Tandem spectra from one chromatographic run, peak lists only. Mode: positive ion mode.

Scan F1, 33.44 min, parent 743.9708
(184.0720 59), (400.6501 14), (412.9510 21), (454.8351 42), (469.7370 26), (483.9270 16), (495.8831 10), (496.8730 54), (511.7921 59), (526.0341 11), (538.9041 75), (578.9190 20), (620.8350 100), (701.9960 13)

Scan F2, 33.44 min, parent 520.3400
(86.0540 6), (104.1311 78), (159.0211 6), (184.1030 100), (264.2160 5), (300.0280 4), (383.2800 7), (502.3810 23), (520.3431 53)

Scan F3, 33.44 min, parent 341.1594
(54.9510 18), (56.9740 11), (71.0020 10), (73.0601 39), (81.0161 6), (85.0010 4), (91.0850 39), (99.0031 100), (325.0960 18)

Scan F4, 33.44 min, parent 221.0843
(57.0110 7), (72.9611 21), (74.9791 8), (91.0860 20), (93.1190 13), (121.0870 7), (149.0310 100), (176.9381 5), (208.9541 12)

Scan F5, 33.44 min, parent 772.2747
(86.0780 11), (146.9330 28), (184.0330 26), (239.0381 9), (314.3610 48), (315.3791 100), (425.8570 10), (509.9991 20), (541.9250 11), (570.6520 20), (577.9250 10), (592.5621 45), (714.9581 12), (716.5430 32)

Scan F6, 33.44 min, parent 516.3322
(85.0101 9), (90.1080 6), (102.0871 100), (109.0990 6), (119.0420 22), (127.0260 9), (135.0290 5), (327.0100 9), (327.3560 12), (355.2650 27), (404.1011 6), (422.2650 4), (443.4071 6), (460.2630 8)

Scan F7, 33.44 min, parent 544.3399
(95.0740 8), (184.0551 100), (283.1790 8), (284.7101 6), (307.2590 8), (308.2361 11), (355.2450 24), (383.1971 4), (392.8580 5), (397.2031 6), (485.0781 17), (485.4100 10), (526.3931 19), (526.9960 9)

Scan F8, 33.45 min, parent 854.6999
(85.9960 6), (184.0150 100), (184.9530 15), (673.5920 25), (797.5441 8)

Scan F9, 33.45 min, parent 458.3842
(71.0480 7), (84.9931 6), (88.0281 13), (127.1031 100), (152.9751 10), (171.0231 6), (181.0331 39), (185.0530 17), (198.9740 14), (203.1660 47), (308.3360 59), (311.3220 6), (387.0740 7), (402.2400 18)

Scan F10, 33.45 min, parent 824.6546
(184.0150 100), (185.0670 9), (278.1800 8), (279.1900 5), (305.9880 4), (642.6490 10), (766.5840 11)

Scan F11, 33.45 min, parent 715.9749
(357.8830 26), (384.8450 29), (385.7880 69), (426.8240 21), (427.8521 55), (442.7180 28), (469.9151 69), (484.7290 29), (511.9641 100), (515.7980 40), (544.0250 26), (579.9771 68), (592.8401 26), (606.9520 43)

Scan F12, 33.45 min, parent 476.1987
(142.0540 100), (149.0700 20), (167.0250 23), (221.0280 19), (222.9920 23), (223.9880 26), (224.9160 29), (227.0750 40), (240.1060 29), (298.2710 24), (300.0311 21), (301.0650 27), (302.0381 29), (372.1030 26)

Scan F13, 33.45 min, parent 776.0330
(355.2130 36), (358.7191 48), (403.1081 34), (470.7930 41), (486.9951 34), (513.9941 100), (517.5441 60), (518.0300 41), (544.9140 48), (545.7971 46), (581.8900 64), (608.9160 70), (654.7100 51), (718.9841 32)

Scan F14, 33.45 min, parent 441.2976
(58.9780 29), (99.0041 100), (99.9780 45), (102.1130 23), (117.0200 15), (123.1270 13), (127.0880 17), (154.0450 17), (229.2241 18), (270.9590 11), (315.0540 15), (316.1240 14), (353.0410 41), (382.1690 17)

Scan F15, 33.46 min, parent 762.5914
(184.0630 100), (185.0611 27), (186.0571 11)

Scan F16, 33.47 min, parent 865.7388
(86.0480 6), (146.8800 8), (183.9830 100), (597.4561 9), (597.7760 7), (682.8180 5), (721.5541 15), (780.6381 19), (806.7300 6)

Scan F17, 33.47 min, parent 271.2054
(54.9911 24), (56.9091 23), (71.0530 13), (88.0600 60), (95.0570 11), (99.0370 27), (99.9560 12), (109.0890 20), (130.1230 29), (142.1080 100), (147.1521 11), (149.0581 10), (160.9860 10), (229.0990 16)

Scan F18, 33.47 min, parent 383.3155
(56.9730 30), (66.9670 6), (71.0351 23), (80.9460 11), (83.0570 9), (85.1000 13), (95.1030 17), (109.0930 14), (123.1490 7), (137.0590 6), (197.1670 9), (213.0480 10), (327.0481 100), (355.6880 8)

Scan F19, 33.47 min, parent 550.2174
(221.1280 15), (222.1850 11), (227.0360 13), (238.9700 16), (240.1261 16), (241.0150 22), (242.0870 10), (297.2131 14), (356.7110 38), (384.7501 100), (426.7820 61), (468.7141 23), (469.0691 21), (497.3290 15)

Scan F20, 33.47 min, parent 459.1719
(149.0410 61), (159.0421 100), (167.1480 42), (167.9880 40), (221.1441 56), (222.0891 41), (225.0200 73), (226.0181 71), (239.1070 66), (240.0961 76), (296.1911 32), (299.0470 42), (299.9880 83), (383.3100 88)

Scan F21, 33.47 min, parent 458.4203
(88.0560 10), (108.9721 24), (125.0070 8), (127.1150 87), (180.9940 21), (184.9701 13), (199.0391 31), (203.1100 43), (308.3101 100), (308.8021 14), (315.2440 10), (358.7380 10), (408.7750 15), (458.4141 44)

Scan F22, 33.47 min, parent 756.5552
(86.0881 4), (184.0511 100), (185.0220 30), (186.0530 14), (570.5850 21)

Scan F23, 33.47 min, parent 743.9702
(184.0110 49), (185.1430 10), (286.2120 100), (456.8060 21), (470.7850 14), (471.7550 19), (498.7050 14), (499.0730 16), (513.9280 30), (527.8100 14), (540.7520 20), (541.0881 30), (580.7440 11), (622.8801 48)

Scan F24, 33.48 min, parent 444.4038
(57.0030 9), (70.9721 13), (72.9650 13), (91.0170 10), (139.0610 16), (140.0650 8), (148.9700 10), (167.0020 10), (185.0520 29), (186.0780 15), (203.0970 100), (204.1690 55), (341.0350 10), (358.9850 49)

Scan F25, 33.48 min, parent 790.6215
(86.0971 5), (184.0710 100), (185.0130 20), (186.0190 11), (731.4980 7)

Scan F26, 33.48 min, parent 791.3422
(146.9480 4), (184.0181 100), (185.1060 6), (264.1740 4), (314.3311 16), (315.3191 42), (651.5920 7), (668.7070 12), (733.4390 6), (775.3430 17)

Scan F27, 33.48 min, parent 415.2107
(73.0300 5), (99.1150 5), (119.0181 100), (120.0500 56), (128.9670 4), (133.0901 6), (202.2490 7), (345.9500 5), (346.2761 4)

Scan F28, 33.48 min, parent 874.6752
(83.0271 11), (86.0990 8), (151.0101 28), (174.9181 16), (184.0480 100), (265.2400 37), (314.1900 33), (359.1850 9), (387.3681 13), (405.2860 16), (441.2701 19), (482.4580 19), (575.5120 9), (601.6750 12)

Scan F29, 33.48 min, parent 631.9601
(251.2191 9), (253.3130 8), (262.2890 100), (263.2710 69), (264.1920 83), (265.2130 78), (281.2630 12), (282.3470 13), (283.2150 14), (354.7030 8), (382.1060 9), (423.8030 15), (508.0000 9), (613.5900 20)

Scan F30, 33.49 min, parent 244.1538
(54.9411 100), (73.0240 41), (111.9810 9), (121.0390 10), (132.0110 9), (142.0810 6), (158.1450 6), (160.0220 51), (169.9880 6), (180.2240 8), (187.9821 10), (198.1611 8), (215.9380 23), (226.1000 15)

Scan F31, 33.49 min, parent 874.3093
(150.8610 8), (184.0030 15), (263.2540 5), (314.3730 100)

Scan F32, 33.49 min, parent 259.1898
(69.0450 33), (94.9130 42), (98.9850 63), (111.0090 62), (121.0590 35), (123.0670 100), (129.0950 37), (147.0840 88), (158.9500 30), (171.1790 30), (175.1751 54), (177.1331 30), (199.2491 27), (217.0740 50)

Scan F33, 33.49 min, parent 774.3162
(146.9561 62), (184.0291 90), (315.2710 83), (316.3550 61), (384.8970 58), (426.7680 63), (511.0001 97), (514.7761 68), (542.9250 65), (578.9750 50), (593.5580 100), (652.6650 50), (716.0270 48), (717.5200 60)

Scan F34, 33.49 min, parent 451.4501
(71.1050 68), (80.9741 30), (85.0640 31), (89.0541 35), (95.0370 33), (108.9521 35), (149.1721 24), (154.0280 26), (163.0520 29), (177.0661 38), (220.1950 27), (237.2130 34), (354.8180 100), (382.8880 56)

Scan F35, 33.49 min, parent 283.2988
(54.9471 11), (88.0751 40), (142.1010 100)

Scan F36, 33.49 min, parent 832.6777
(86.1151 15), (146.9830 16), (184.0441 98), (185.0590 8), (341.2810 5), (627.5740 11), (649.5380 100), (773.5391 29)

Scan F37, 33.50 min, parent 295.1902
(57.0360 14), (72.9741 22), (91.0881 25), (221.0891 5), (225.0040 100), (227.0060 16)

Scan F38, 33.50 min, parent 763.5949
(86.1191 4), (184.0570 100), (185.0080 36), (186.1010 18), (278.1780 5), (286.2831 7)

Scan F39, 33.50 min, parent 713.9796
(354.9160 20), (382.8360 95), (397.6971 29), (424.7671 90), (439.4790 32), (466.8990 54), (481.8170 36), (508.9830 100), (512.7800 31), (513.0961 20), (540.8590 40), (562.0300 22), (576.9930 49), (604.0491 31)

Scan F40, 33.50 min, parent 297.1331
(54.9070 38), (56.9751 37), (69.0440 20), (70.9950 16), (73.0250 28), (81.0950 21), (85.0890 13), (91.0690 27), (121.0000 13), (225.0820 31), (226.0370 16), (227.0271 100), (229.0600 24), (283.0341 24)

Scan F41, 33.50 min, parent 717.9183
(184.0550 82), (386.7361 64), (401.8221 35), (427.8101 33), (428.7380 100), (443.6820 32), (470.8600 72), (495.7650 26), (512.9520 62), (516.8460 52), (544.8730 33), (565.8671 30), (580.9150 61), (608.0660 36)

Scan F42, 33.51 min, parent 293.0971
(57.0400 20), (58.9520 13), (85.0400 9), (101.0730 82), (109.0581 10), (120.9810 8), (123.0061 100), (135.0021 8), (149.0830 31), (178.8781 6), (197.0090 15), (201.1811 6), (233.2070 9), (237.0090 6)

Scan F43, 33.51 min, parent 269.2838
(54.9190 33), (57.0181 5), (81.0720 5), (99.0591 100)

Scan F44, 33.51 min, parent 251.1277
(56.9381 15), (59.0290 100), (68.9760 4), (95.0151 10), (98.9800 24), (120.0150 7), (123.1050 6), (149.0370 30), (153.0580 8), (233.1010 15)

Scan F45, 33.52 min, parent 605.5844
(83.0701 11), (95.0871 15), (97.0630 12), (236.2860 18), (237.2881 9), (264.2820 81), (265.2620 87), (282.3160 11), (283.1920 11), (299.3460 100), (300.0591 7), (346.3680 99), (570.6080 85), (587.5680 12)

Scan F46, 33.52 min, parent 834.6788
(86.0761 6), (146.9561 4), (184.0701 100), (651.5881 15), (775.6010 7)

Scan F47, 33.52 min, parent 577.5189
(66.9751 22), (69.0321 38), (81.1031 73), (83.0930 66), (85.0571 44), (95.0590 100), (97.0670 42), (109.0701 66), (111.0270 28), (121.0780 36), (135.1261 32), (149.1400 17), (239.0811 35), (265.2630 40)

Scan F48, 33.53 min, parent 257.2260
(54.9041 26), (56.9720 100), (81.0200 25), (83.0071 30), (95.0560 41), (108.0470 32), (133.1280 25), (135.9680 38), (142.1431 37), (143.1140 21), (173.0700 40), (187.1281 28), (201.1521 29), (211.1080 32)

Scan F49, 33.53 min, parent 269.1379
(54.9630 40), (55.9361 11), (56.9720 45), (70.9301 18), (85.0820 11), (88.0260 10), (95.0560 13), (99.0410 100), (99.9400 72), (153.9871 11), (158.1071 24), (167.9700 11), (197.1311 8), (228.1621 13)

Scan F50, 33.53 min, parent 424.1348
(56.9921 12), (68.9791 11), (82.9690 8), (98.9981 100), (123.0431 8), (133.1201 8), (220.9650 10), (239.0130 10), (352.0440 9), (352.9691 7), (353.9530 11), (364.3270 8), (382.4581 6), (385.2300 8)

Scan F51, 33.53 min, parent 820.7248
(184.1090 100), (185.1120 15), (186.1210 8), (761.4410 4), (820.7210 21)

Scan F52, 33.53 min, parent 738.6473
(102.1010 7), (112.9481 7), (130.9280 4), (184.0630 100), (185.0271 29), (186.0841 7), (341.4010 12), (535.8560 6), (599.6050 23), (681.5831 10)

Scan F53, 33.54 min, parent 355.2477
(56.9031 19), (71.0211 6), (73.0311 62), (91.0220 61), (95.0411 5), (123.0800 6), (135.0450 6), (137.0900 5), (149.0390 6), (165.0950 8), (249.2380 23), (267.1500 15), (268.9090 13), (284.9970 100)

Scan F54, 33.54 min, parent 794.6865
(86.1010 5), (184.0350 100), (252.2180 5), (264.2810 45)

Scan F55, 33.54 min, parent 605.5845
(71.0961 10), (81.0870 15), (82.9850 15), (264.2191 36), (265.2600 48), (266.2550 70), (299.3051 61), (300.2260 44), (346.2940 36), (347.2740 32), (565.1171 12), (571.5281 100), (571.9260 16), (588.6080 25)

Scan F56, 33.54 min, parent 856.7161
(184.0600 100), (185.0880 18), (674.5630 16)

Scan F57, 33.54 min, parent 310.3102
(57.0040 29), (59.0421 100), (69.0250 20), (70.9760 15), (81.1121 21), (83.1030 18), (85.0820 21), (97.0300 31), (101.0550 97), (111.0471 20), (123.0860 29), (134.9420 15), (250.0420 16), (293.1920 15)

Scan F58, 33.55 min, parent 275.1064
(57.0630 20), (69.0160 19), (94.9940 22), (104.9960 100), (107.0690 18), (109.0920 13), (111.1341 15), (123.0740 31), (149.1661 24), (163.0180 15), (164.9580 24), (197.0760 53), (215.1440 15), (257.2390 56)

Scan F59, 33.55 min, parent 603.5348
(66.9670 10), (69.0220 7), (71.0780 6), (81.0711 16), (83.0520 12), (85.0071 8), (95.1140 26), (97.0781 9), (109.0991 8), (111.0910 5), (123.0920 9), (263.2010 6), (413.7830 9), (603.5300 100)

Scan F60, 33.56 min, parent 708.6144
(71.0940 20), (80.9690 24), (83.0340 10), (95.0970 26), (99.0691 14), (184.0020 14), (263.2590 10), (265.2180 24), (409.2480 94), (411.3931 87), (435.3680 74), (575.5950 100), (603.6410 68), (607.5211 13)

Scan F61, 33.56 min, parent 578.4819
(69.0490 48), (71.0171 53), (81.0700 65), (82.9731 50), (85.0700 49), (95.1270 77), (97.0230 37), (239.1621 51), (265.2120 40), (266.3091 49), (283.0731 39), (307.1730 100), (531.4410 95), (561.5001 44)

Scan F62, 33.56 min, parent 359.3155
(55.0620 7), (56.9921 9), (71.0041 8), (95.1301 9), (97.1260 5), (99.0171 100), (99.9491 35), (109.1120 4), (177.2101 5), (225.0221 5), (226.1530 5), (269.2460 7), (270.1780 14), (341.2960 10)

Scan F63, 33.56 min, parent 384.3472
(56.9640 13), (58.9790 13), (71.0260 13), (83.0321 7), (85.0691 6), (95.1250 6), (109.0480 7), (123.0710 9), (174.9940 7), (303.3600 6), (321.2680 5), (328.0990 18), (338.3831 11), (356.7580 100)

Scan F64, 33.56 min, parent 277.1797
(56.8970 98), (59.9930 65), (120.1080 21), (123.0201 20), (137.0510 22), (157.9040 33), (158.9831 27), (166.0120 49), (175.9790 36), (205.1171 26), (221.1750 36), (222.1750 44), (236.0320 100), (250.1940 19)

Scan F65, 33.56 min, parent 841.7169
(86.0991 6), (146.8991 4), (184.0341 100), (185.0220 7), (659.7400 12), (782.5870 7), (783.6431 17)

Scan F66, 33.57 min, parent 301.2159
(56.9990 67), (69.0601 51), (83.0301 50), (95.1160 39), (99.0810 75), (104.9880 36), (113.0261 42), (123.1270 48), (131.1041 47), (173.0921 90), (213.0930 49), (241.8961 38), (255.2770 41), (283.0920 100)

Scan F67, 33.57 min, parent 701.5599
(86.1051 5), (184.0480 100), (185.0641 20), (223.0720 5), (227.1361 5), (339.3320 5), (497.5021 4), (578.4200 4)

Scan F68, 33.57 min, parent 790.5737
(86.1120 5), (184.0110 100), (184.9881 21), (186.0370 10), (731.5330 5)

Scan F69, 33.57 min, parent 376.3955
(57.0500 85), (98.9820 53), (109.0550 100), (123.0500 95), (135.0590 83), (147.0920 69), (160.9650 70), (171.1470 46), (175.0900 70), (187.0761 40), (215.2001 53), (243.2491 44), (299.1260 46), (359.9641 45)

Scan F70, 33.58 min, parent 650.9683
(262.1460 11), (264.2580 16), (265.2260 12), (266.3010 11), (284.2150 18), (382.7831 18), (424.7060 15), (439.7340 11), (466.7550 19), (508.9840 39), (523.9750 18), (551.0590 51), (582.9810 15), (632.6951 100)

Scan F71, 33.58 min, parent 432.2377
(118.9990 100), (135.0361 33), (147.0640 6)

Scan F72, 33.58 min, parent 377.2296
(57.0360 9), (85.1070 9), (105.0800 32), (109.0621 21), (179.0701 40), (185.0100 16), (187.2160 11), (214.9001 9), (223.2571 13), (245.0771 12), (335.1671 14), (336.2010 100), (343.0401 12), (361.1370 11)

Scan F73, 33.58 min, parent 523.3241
(56.9231 8), (71.0360 12), (81.0641 12), (95.1060 21), (104.1031 61), (105.0250 15), (108.9640 9), (123.1251 14), (184.0920 100), (184.8591 20), (309.1581 8), (463.3230 19), (487.4590 8), (505.4400 16)

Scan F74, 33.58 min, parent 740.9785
(102.1310 5), (124.8920 7), (184.0130 100), (184.8780 7), (185.2370 14), (279.1280 5), (298.9861 6), (423.8940 5), (493.8010 5), (508.5420 4), (535.8940 15), (617.7371 5), (627.1220 5), (740.9680 13)

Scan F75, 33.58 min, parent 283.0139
(54.9510 12), (56.9621 5), (88.0080 36), (142.0760 100)

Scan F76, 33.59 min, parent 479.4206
(87.9430 20), (142.0590 100), (149.0220 25), (167.0900 25), (222.1460 32), (223.0851 23), (225.9770 20), (227.1100 29), (240.0320 31), (241.1020 42), (296.1211 34), (298.0770 41), (372.1290 38), (461.2850 19)

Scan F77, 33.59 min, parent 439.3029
(56.9930 9), (102.0660 5), (327.1581 95), (379.2921 9), (383.2361 100), (421.3521 4)

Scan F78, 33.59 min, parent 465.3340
(72.9651 23), (85.0871 28), (90.9350 25), (109.1391 28), (148.9441 20), (343.0691 19), (360.0240 33), (360.9280 85), (361.3420 20), (361.7720 38), (362.1470 100), (432.1081 94), (447.4631 20), (448.0870 24)

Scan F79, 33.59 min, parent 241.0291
(54.9800 58), (56.9470 100), (69.0150 59), (83.0400 56), (84.9800 34), (95.0631 30), (97.0980 57), (105.0351 32), (108.9980 56), (111.0130 31), (122.9990 35), (185.0241 42), (199.1910 36), (223.0410 51)

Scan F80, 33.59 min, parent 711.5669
(543.3730 6), (570.6710 100), (599.5330 28), (655.5500 22)

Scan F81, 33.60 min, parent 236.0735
(55.9260 11), (56.9520 30), (57.9740 12), (76.9700 12), (95.0520 46), (102.0390 6), (104.0900 16), (105.0341 11), (133.0540 9), (141.0260 55), (158.9670 5), (179.1290 14), (180.0930 34), (218.9861 100)

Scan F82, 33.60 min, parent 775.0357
(184.0140 13), (314.3000 52), (315.3231 100), (383.9270 4), (425.8120 7), (467.8850 6), (509.9760 13), (513.7141 7), (541.9290 9), (577.8870 4), (714.9910 7)

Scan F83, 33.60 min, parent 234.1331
(55.0290 21), (56.9200 11), (71.0270 11), (82.9650 9), (89.0040 8), (92.9281 6), (101.0721 12), (111.0560 48), (129.0110 9), (146.8270 5), (155.0430 58), (173.0860 100), (199.0870 16), (217.0660 89)

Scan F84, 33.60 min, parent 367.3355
(56.9740 11), (58.9691 16), (69.0620 10), (71.0940 6), (83.0230 6), (85.1150 6), (95.1110 6), (133.0671 8), (145.0480 6), (147.0060 6), (159.1060 12), (163.1731 5), (197.0490 100), (243.9690 6)

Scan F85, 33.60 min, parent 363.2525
(56.9761 36), (81.0401 4), (95.0020 4), (149.0051 100), (250.9850 8)

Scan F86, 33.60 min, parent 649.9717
(262.2200 100), (263.2120 73), (264.2810 87), (265.3270 85), (282.1830 12), (381.7191 12), (399.7570 11), (465.7971 15), (480.8770 10), (507.9841 25), (522.9561 26), (549.9340 37), (613.5341 11), (631.7291 23)

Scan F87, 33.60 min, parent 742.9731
(86.0870 11), (146.8651 7), (184.0311 100), (411.8701 20), (453.7370 9), (454.1130 13), (468.7430 17), (495.7880 12), (496.2331 8), (510.7810 41), (537.9330 40), (577.6700 6), (619.8900 37), (620.2400 7)

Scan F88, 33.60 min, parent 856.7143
(86.0400 5), (184.0480 100), (185.0730 10), (675.5870 8)

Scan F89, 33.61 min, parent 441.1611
(95.0750 4), (99.0070 100), (126.9830 4), (159.0530 11), (199.0580 6), (265.3120 6), (315.3011 6), (352.1530 26), (356.3900 5), (356.7760 8), (370.7721 6), (381.3300 11), (385.1110 6)

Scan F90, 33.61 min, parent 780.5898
(86.0830 21), (146.9890 41), (183.9951 99), (575.5500 27), (597.5300 100), (656.7040 9), (721.5100 53)

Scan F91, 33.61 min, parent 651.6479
(184.0480 4), (266.2250 7), (267.3150 5), (284.2990 14), (285.3230 11), (302.3110 6), (509.8430 5), (551.9680 6), (615.6730 5), (633.6671 100), (634.3440 5)

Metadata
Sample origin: Homo sapiens
Acquired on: Orbitrap Eclipse
Material: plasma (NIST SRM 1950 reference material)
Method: MS/MS in quadrupole linear ion trap
Project: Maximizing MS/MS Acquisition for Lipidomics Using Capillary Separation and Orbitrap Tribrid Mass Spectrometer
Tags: lipidomics, nanoLC, tribrid instrument
MassIVE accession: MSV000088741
